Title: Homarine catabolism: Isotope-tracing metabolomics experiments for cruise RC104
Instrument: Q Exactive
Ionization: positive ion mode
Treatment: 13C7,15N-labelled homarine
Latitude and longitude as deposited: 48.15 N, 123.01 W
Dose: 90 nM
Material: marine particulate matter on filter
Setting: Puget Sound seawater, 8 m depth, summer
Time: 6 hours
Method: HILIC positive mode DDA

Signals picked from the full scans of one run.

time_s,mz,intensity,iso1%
51,213.0946,7.3e3,-
72,195.1228,8.9e3,-
75,640.3178,1.2e4,-
75,680.4804,1.0e4,55
75,213.0945,7.4e3,-
77,580.3362,1.4e4,-
78,415.2113,4.4e4,-
78,464.2127,1.3e4,-
80,522.2944,3.7e4,24
80,520.2784,7.5e3,-
81,460.2691,5.9e4,28
81,442.3374,3.8e4,-
81,83.0561,1.6e4,-
81,440.3218,8.8e3,-
83,596.3278,9.9e3,-
84,464.2525,5.6e4,17
84,404.1949,1.4e4,-
84,412.3267,1.1e4,-
84,293.1908,7.5e3,-
86,406.2106,5.0e4,17
86,243.1828,3.0e4,25
86,364.2844,2.2e4,-
86,470.2596,1.8e4,-
86,215.0892,1.3e4,-
86,462.2364,1.1e4,-
86,443.3408,1.0e4,-
86,668.3487,7.3e3,-
87,450.2333,5.5e4,24
87,354.2848,4.9e4,-
87,314.2688,4.2e4,21
87,367.2689,2.7e4,-
87,301.2160,2.6e4,-
87,516.2914,1.9e4,-
87,331.2089,1.5e4,-
87,352.2692,1.3e4,-
87,492.2833,1.1e4,-
87,316.2845,1.1e4,-
87,500.3792,9.8e3,-
87,223.2056,9.7e3,-
89,479.2996,2.9e4,-
89,338.2688,2.4e4,-
89,325.1258,7.6e3,-
90,336.2531,4.8e4,25
90,275.2005,4.2e4,-
90,265.1797,3.0e4,-
90,382.2797,1.9e4,-
90,456.2236,1.7e4,-
90,334.2376,1.7e4,-
90,310.2303,1.7e4,-
90,294.2274,1.5e4,-
90,379.2669,1.3e4,-
90,406.2951,1.2e4,-
92,273.1847,6.7e4,19
92,269.2110,4.7e4,21
92,291.1954,3.1e4,-
92,322.1745,2.1e4,-
92,338.1959,1.3e4,-
92,294.2062,1.2e4,-
92,323.2214,1.2e4,-
92,422.2900,1.1e4,-
92,321.2423,1.0e4,-
93,308.2218,4.2e4,-
93,296.2430,4.2e4,-
93,119.0857,2.3e4,-
93,245.1535,2.0e4,-
93,271.1691,1.8e4,-
93,398.1817,1.8e4,-
93,312.2531,1.7e4,-
93,117.0701,1.6e4,-
93,277.1798,1.5e4,-
93,473.2648,1.4e4,-
93,376.2001,1.4e4,-
93,542.3172,1.1e4,-
95,354.2636,6.4e4,22
95,247.1692,5.3e4,-
95,324.2167,5.3e4,-
95,586.3070,5.2e4,29
95,421.2576,5.0e4,-
95,317.2110,4.8e4,23
95,315.1954,4.4e4,23
95,333.2059,4.2e4,-
95,370.2951,4.0e4,-
95,249.1696,2.5e4,-
95,267.1954,2.5e4,-
95,305.1748,2.2e4,-
95,307.1903,2.1e4,-
95,397.2777,2.0e4,-
95,266.1961,2.0e4,-
95,131.0856,1.8e4,-
95,268.2117,1.5e4,-
95,252.1886,1.5e4,-
95,145.1012,1.3e4,-
95,231.1378,1.3e4,-
95,452.2647,1.3e4,-
95,147.0804,1.2e4,-
95,322.2009,1.2e4,-
95,315.1587,1.2e4,-
95,129.1388,1.0e4,-
96,324.2379,6.7e4,-
96,352.1964,5.8e4,20
